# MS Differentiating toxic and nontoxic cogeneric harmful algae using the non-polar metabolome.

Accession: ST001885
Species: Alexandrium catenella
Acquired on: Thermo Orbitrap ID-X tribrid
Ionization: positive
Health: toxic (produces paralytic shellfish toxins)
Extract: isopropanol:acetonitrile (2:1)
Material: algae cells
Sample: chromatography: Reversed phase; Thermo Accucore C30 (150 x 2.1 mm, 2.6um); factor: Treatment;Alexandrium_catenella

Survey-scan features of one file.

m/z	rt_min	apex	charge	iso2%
962.817	7.54	6.8e6	1	23
936.802	7.54	6.2e6	-	-
921.695	7.54	4.3e6	1	20
942.754	7.55	1.5e8	1	24
916.739	7.55	1.1e8	1	21
890.781	7.55	9.3e6	1	22
1012.833	7.55	8.0e6	1	27
986.817	7.55	7.1e6	-	-
1026.849	7.55	5.8e6	1	-
947.710	7.55	4.6e6	1	27
1425.392	7.56	1.5e7	1	67
864.765	7.56	5.1e6	1	-
1424.391	7.57	1.0e7	-	-
790.692	7.58	1.1e8	1	17
860.770	7.58	1.5e7	1	16
874.786	7.58	8.1e6	1	19
1094.817	7.58	7.5e6	1	36
1613.366	7.59	5.7e6	1	53
840.708	7.59	5.5e8	1	17
814.692	7.59	9.9e7	1	14
910.786	7.59	5.1e7	1	22
924.802	7.59	2.7e7	1	23
845.663	7.59	1.4e7	1	15
1663.382	7.59	1.3e7	1	74
884.770	7.59	1.1e7	1	15
868.739	7.59	7.4e6	1	28
1637.366	7.59	5.0e6	1	92
866.723	7.60	5.9e7	-	-
898.786	7.60	5.6e6	1	22
918.754	7.63	1.4e7	-	-
892.739	7.65	1.4e8	1	20
962.817	7.65	1.6e7	1	23
947.710	7.65	7.4e6	1	23
942.755	7.66	2.8e8	1	23
1012.833	7.66	2.1e7	1	27
1038.849	7.66	1.9e7	1	-
1026.849	7.66	1.3e7	1	-
1052.864	7.66	1.1e7	1	-
976.833	7.66	8.6e6	1	28
937.805	7.66	4.4e6	1	-
1120.833	7.68	6.2e6	1	35
1498.410	7.69	8.1e6	1	-
842.723	7.70	1.7e8	1	16
912.802	7.70	2.1e7	1	20
926.817	7.70	1.3e7	1	18
900.802	7.70	8.0e6	1	16
847.679	7.70	6.1e6	1	15
816.708	7.70	8.6e7	1	16
886.786	7.70	1.3e7	1	17
988.833	7.73	2.1e7	1	27
1002.848	7.73	1.1e7	1	26
1014.848	7.73	1.1e7	1	23
918.755	7.74	2.2e8	1	21
944.770	7.74	1.1e8	1	24
1064.864	7.74	2.0e7	1	35
1078.880	7.74	1.0e7	1	30
1895.506	7.74	6.8e6	1	98
1028.864	7.74	6.8e6	1	25
810.755	7.74	5.5e6	1	16
968.771	7.75	7.0e8	1	25
994.786	7.75	3.3e8	1	25
1038.849	7.75	4.4e7	1	29
740.677	7.75	3.4e7	1	12
766.692	7.75	2.3e7	1	12
1945.522	7.75	9.0e6	1	92
1869.491	7.75	7.0e6	1	106
1052.864	7.76	2.4e7	1	33
1919.507	7.76	8.9e6	1	-
973.725	7.77	8.3e6	1	26
895.758	7.77	5.1e6	1	-
916.739	7.79	2.1e7	1	-
1819.475	7.79	5.0e6	1	93
952.833	7.80	1.5e7	1	24
868.739	7.81	2.7e8	1	17
938.817	7.81	2.6e7	1	21
1572.429	7.81	8.2e6	1	-
896.770	7.81	5.3e6	1	15
842.723	7.81	1.4e8	1	16
792.708	7.81	9.6e7	1	13
912.802	7.81	1.5e7	1	17
876.801	7.81	9.1e6	1	14
926.817	7.81	9.0e6	1	21
873.694	7.81	6.6e6	1	21
862.786	7.82	1.4e7	1	20
1020.802	7.83	4.9e7	1	27
996.801	7.86	2.5e7	1	24
970.786	7.87	5.0e7	1	25
914.817	7.88	2.1e7	1	21
928.833	7.88	1.0e7	1	22
844.739	7.89	2.2e8	1	17
888.802	7.89	1.0e7	1	23
922.786	7.89	9.1e6	1	18
921.764	7.89	5.2e6	-	-
902.817	7.89	4.9e6	1	25
899.710	7.90	1.1e7	-	-
894.755	7.91	1.2e9	1	20
818.724	7.91	1.2e8	1	16
1745.460	7.92	5.1e7	1	79
964.833	7.92	4.9e7	1	23
1771.475	7.92	3.9e7	1	81
978.848	7.92	2.6e7	1	25
1695.444	7.92	2.3e7	1	64
1669.428	7.92	7.6e6	1	87
1719.444	7.92	2.0e7	1	-
868.739	7.93	6.4e8	1	19
900.713	7.93	7.6e6	-	-
952.833	7.94	2.0e7	1	22
873.694	7.94	9.1e6	1	26
1646.447	7.94	5.7e6	-	-
938.817	7.95	3.4e7	1	22
1647.448	7.95	9.6e6	1	105
1797.491	7.97	5.4e6	1	78
920.770	7.99	1.9e8	1	21
946.786	7.99	7.0e7	1	22
970.786	7.99	4.9e7	1	22
990.848	7.99	1.6e7	1	25
1004.864	7.99	1.1e7	1	19
1016.864	7.99	5.6e6	1	33
925.725	8.00	5.9e6	1	22
944.770	8.01	4.5e6	1	-
870.755	8.03	1.8e8	1	19
896.770	8.03	1.6e8	1	20
940.833	8.03	1.9e7	1	26
966.848	8.03	1.6e7	1	24
875.710	8.03	5.9e6	1	25
901.725	8.03	5.9e6	1	18
844.739	8.04	5.7e7	1	17
954.848	8.04	1.1e7	1	25
980.864	8.04	9.8e6	1	22
914.817	8.04	8.6e6	1	18
1022.817	8.04	8.4e6	1	-
1048.833	8.04	5.0e6	1	28
908.770	8.05	4.7e6	1	22
972.802	8.05	4.6e6	1	23
1200.895	8.06	3.3e7	1	42
1647.444	8.07	6.7e6	1	61
1720.466	8.07	4.3e6	1	-
864.802	8.09	6.1e7	1	17
878.817	8.09	3.2e7	1	16
799.678	8.09	1.3e7	1	15
822.755	8.09	1.0e7	1	20
1576.369	8.09	9.8e6	1	50
549.488	8.09	5.9e6	1	-
794.723	8.10	7.0e8	1	17
1571.413	8.10	7.0e7	1	68
1545.398	8.10	2.0e7	1	66
996.802	8.10	1.7e7	1	30
768.708	8.11	9.0e7	1	-
838.786	8.11	9.4e6	1	15
495.441	8.11	4.5e6	1	-
1597.428	8.12	8.8e6	1	61
970.786	8.12	7.0e6	1	-
1623.444	8.13	6.6e6	1	60
1673.459	8.13	5.8e6	1	61
1477.317	8.14	1.9e7	1	57
916.833	8.15	1.4e7	1	21
966.848	8.15	9.7e6	1	20
980.864	8.15	6.6e6	-	-
1451.301	8.15	4.6e6	1	47
896.770	8.15	2.0e8	1	20
846.754	8.15	1.9e8	1	17
683.601	8.15	3.1e7	1	11
705.582	8.15	1.4e7	1	5
728.659	8.15	1.4e7	1	13
930.848	8.15	8.6e6	1	24
849.764	8.15	5.7e6	1	-
727.638	8.15	5.4e6	1	18
700.627	8.16	3.8e8	1	11
870.755	8.16	5.7e7	1	16
1383.220	8.16	3.7e7	1	46
1503.333	8.16	1.1e7	1	48
1529.348	8.16	1.1e7	1	61
998.817	8.16	8.0e6	1	30
1579.364	8.16	7.5e6	1	64
1388.176	8.16	6.5e6	1	40
1726.494	8.16	4.3e6	-	-
820.739	8.17	1.1e8	1	16
770.706	8.17	7.8e7	1	13
784.721	8.17	3.2e7	1	14
756.690	8.17	4.6e6	1	16
1048.833	8.18	6.9e7	1	26
1074.848	8.18	2.2e7	1	31
890.817	8.18	9.5e6	1	-
904.833	8.18	6.7e6	1	26
898.786	8.23	2.3e7	-	-
1100.864	8.23	1.3e7	1	38
956.864	8.23	8.6e6	1	28
1795.486	8.23	6.0e6	1	-
900.792	8.23	4.6e6	1	-
942.848	8.24	1.5e7	1	21
1018.880	8.24	1.2e7	1	29
1032.895	8.24	6.2e6	1	34
872.770	8.26	1.5e8	1	19
1777.520	8.26	2.4e7	1	77
1727.500	8.26	6.7e6	1	22
948.801	8.26	2.5e8	1	23
1827.538	8.26	5.6e7	1	101
1853.553	8.26	2.2e7	1	86
1751.507	8.26	1.5e7	1	84
1725.491	8.26	5.6e6	-	-
922.786	8.27	1.1e9	1	23
1801.523	8.27	4.1e7	1	84
896.770	8.29	4.5e8	1	20
928.744	8.29	7.2e6	-	-
1726.495	8.29	7.1e6	-	-
1775.507	8.30	1.1e7	1	-
992.864	8.31	5.3e7	1	26
1006.880	8.31	3.0e7	1	23
980.864	8.31	2.0e7	1	20
966.848	8.32	3.2e7	1	26
927.741	8.33	1.1e7	-	-
901.726	8.33	6.3e6	1	26
974.817	8.36	1.3e8	1	24
1044.896	8.36	8.6e6	1	27
1058.911	8.36	5.9e6	1	38
1869.505	8.36	4.8e6	1	-
998.817	8.37	9.1e6	1	23
979.772	8.37	5.9e6	1	23
478.389	8.37	5.1e6	1	4
950.817	8.40	1.8e7	1	19
929.757	8.40	5.6e6	1	24
1008.895	8.40	4.9e6	1	24
924.801	8.41	1.0e8	1	22
872.770	8.41	2.9e7	1	19
898.786	8.41	2.8e7	1	20
994.880	8.41	7.4e6	1	27
1000.833	8.41	5.9e6	1	24
918.849	8.44	4.4e7	1	22
932.864	8.44	2.6e7	1	19
853.725	8.44	1.2e7	1	16
1684.462	8.45	5.2e6	1	61
875.781	8.45	4.3e6	1	19
1653.491	8.46	1.3e8	-	-
1679.506	8.46	8.1e7	1	73
876.801	8.46	8.1e6	-	-
848.770	8.47	8.4e8	1	17
549.488	8.47	1.1e7	1	10
1658.446	8.47	5.4e6	1	65
523.472	8.48	5.2e6	1	-
822.755	8.48	8.4e8	1	15
1654.494	8.48	1.6e8	1	25
1627.476	8.48	1.0e8	1	71
908.855	8.48	4.9e6	-	-
1632.431	8.49	5.4e6	1	-
1601.460	8.50	1.7e7	1	51
796.739	8.51	5.2e7	1	17
906.849	8.51	2.5e7	1	-
892.833	8.52	4.6e7	1	21
827.710	8.52	8.8e6	1	17
866.817	8.52	4.6e6	1	-
900.801	8.53	1.6e7	1	14
1705.522	8.53	9.1e6	1	79
874.786	8.54	1.8e8	1	16
944.864	8.55	1.6e7	1	20
958.880	8.55	8.3e6	1	24
879.741	8.56	5.6e6	1	20
972.802	8.56	5.4e6	1	16
898.786	8.57	1.6e7	1	-
1142.932	8.58	5.6e6	1	28
1154.911	8.60	1.0e8	1	39
478.389	8.60	5.5e6	1	-
1159.866	8.60	4.8e6	1	33
1128.896	8.62	6.3e7	1	36
900.802	8.65	1.2e7	1	16
950.817	8.67	1.4e8	1	23
1020.895	8.67	1.1e7	1	24
1034.911	8.67	6.6e6	1	27
955.772	8.67	4.5e6	1	28
1857.585	8.68	4.4e6	1	82
994.880	8.69	2.7e7	1	24
1831.570	8.69	5.6e6	1	83
924.802	8.70	3.3e8	1	22
1008.895	8.70	1.7e7	1	29
929.757	8.70	1.4e7	1	22
1028.864	8.73	1.6e7	1	20
1002.849	8.74	1.7e8	1	27
1072.927	8.74	1.1e7	1	31
1086.942	8.74	7.8e6	1	35
976.833	8.76	5.6e7	1	25
1007.803	8.76	9.9e6	1	26
714.619	8.79	4.3e6	1	14
926.817	8.82	5.1e6	1	17
902.817	8.83	6.6e7	1	17
881.756	8.83	1.3e7	1	18
972.896	8.83	5.9e6	1	28
960.895	8.84	3.2e7	1	24
1740.525	8.84	4.5e6	1	82
946.880	8.85	6.2e7	1	22
1761.585	8.85	8.4e6	1	99
932.864	8.85	4.3e6	1	-
876.802	8.86	8.9e8	1	20
1735.569	8.86	9.2e7	1	75
577.519	8.87	9.5e6	1	10
1709.553	8.88	1.2e8	1	77
1683.538	8.90	7.0e7	1	73
850.786	8.91	6.6e8	1	17
920.864	8.92	5.1e7	1	22
1657.522	8.92	7.1e6	1	74
1714.509	8.92	5.3e6	1	63
824.771	8.93	3.0e7	1	18
934.880	8.93	3.0e7	1	20
855.741	8.95	1.1e7	1	19
926.817	8.97	4.8e6	1	17
1156.927	9.03	1.7e7	1	38
978.848	9.09	3.7e7	1	23
902.817	9.09	1.0e7	1	20
952.833	9.10	7.4e7	1	24
1022.911	9.10	5.6e6	1	28
957.788	9.11	7.3e6	1	24
1004.864	9.16	1.2e7	1	27
904.833	9.27	6.5e7	1	16
974.911	9.28	5.2e6	1	24
878.818	9.28	5.3e8	1	19
948.895	9.28	6.0e7	1	22
962.911	9.28	3.5e7	1	24
883.772	9.28	1.6e7	1	19
1739.601	9.29	2.2e7	1	85
1744.556	9.29	4.7e6	1	76
852.802	9.31	2.2e7	1	18
1122.964	9.37	7.2e6	1	27
1184.958	9.37	5.2e6	1	35
1150.995	9.40	1.3e7	1	31
1006.880	9.40	9.5e6	1	24
1124.979	9.41	6.0e6	1	29
1177.010	9.41	5.2e6	1	-
980.864	9.42	2.5e7	1	23
836.807	9.42	9.8e6	1	19
930.849	9.42	5.1e6	1	20
890.854	9.43	5.1e6	1	18
810.791	9.44	5.9e6	1	14
1032.896	9.44	5.1e6	1	26
932.864	9.49	2.8e7	1	19
1076.979	9.49	1.3e7	1	29
906.849	9.50	1.7e8	1	21
1102.995	9.50	8.5e6	1	30
911.804	9.50	5.9e6	1	21
976.927	9.51	1.4e7	1	23
990.942	9.51	1.1e7	1	25
880.833	9.51	8.8e6	1	20
1319.235	9.53	1.6e7	1	50
391.284	9.53	1.1e7	1	3
1179.026	9.54	1.1e7	1	32
1205.042	9.54	4.5e6	1	39
1008.896	9.58	2.8e7	1	26
1034.911	9.58	1.6e7	1	28
1105.010	9.62	2.8e7	1	32
1175.089	9.62	4.7e6	1	34
1131.026	9.63	7.1e6	1	31
960.895	9.63	1.0e7	1	21
934.880	9.66	5.5e7	1	22
1004.958	9.66	6.4e6	1	23
908.864	9.66	5.3e6	1	24
1018.974	9.66	4.7e6	1	27
1133.042	9.74	1.8e7	1	32
988.927	9.79	4.5e6	1	22
962.911	9.80	3.9e7	1	25
1032.989	9.80	4.8e6	1	27
478.389	9.81	9.4e6	-	-
492.405	10.81	4.7e6	-	-
